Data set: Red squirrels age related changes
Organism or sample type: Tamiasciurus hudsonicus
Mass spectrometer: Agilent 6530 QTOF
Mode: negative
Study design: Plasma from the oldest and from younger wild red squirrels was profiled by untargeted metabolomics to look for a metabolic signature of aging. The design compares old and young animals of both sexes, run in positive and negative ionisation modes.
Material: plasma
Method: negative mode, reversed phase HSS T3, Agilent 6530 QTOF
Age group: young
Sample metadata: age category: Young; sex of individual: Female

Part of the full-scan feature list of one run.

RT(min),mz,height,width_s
18.78,468.274,1.7e3,7
18.79,498.289,1.3e3,9
18.83,673.305,1.6e3,9
18.85,327.217,3.2e3,5
18.85,333.208,1.3e3,6
18.87,187.873,1.1e3,17
18.88,145.927,1.1e3,8
18.89,146.937,1.5e3,8
18.90,627.374,2.6e3,5
18.92,289.121,1.6e3,28
18.92,267.848,1.1e3,14
18.94,635.344,3.8e3,5
18.94,637.359,1.2e3,7
18.95,242.945,2.1e3,74
18.95,213.151,1.5e3,6
18.95,329.232,1.1e3,15
18.98,331.249,3.1e3,5
18.98,611.382,1.1e3,7
18.99,578.355,5.5e3,6
19.00,131.945,1.3e3,45
19.00,146.937,1.2e3,10
19.02,651.337,1.2e3,8
19.03,266.103,2.5e3,5
19.04,358.155,1.3e3,17
19.04,475.286,1.1e3,4
19.04,134.864,1.5e3,21
19.05,639.373,4.7e3,5
19.06,351.253,2.4e3,5
19.08,217.865,1.7e3,34
19.08,627.284,1.4e3,5
19.12,371.207,2.6e3,5
19.15,556.324,2.0e3,4
19.16,628.311,2.1e3,4
19.19,452.302,1.1e3,4
19.20,136.893,1.4e3,11
19.21,525.341,1.1e3,5
19.22,134.892,2.4e3,37
19.25,982.990,1.2e3,150
19.28,329.234,5.5e3,5
19.28,269.837,2.0e3,5
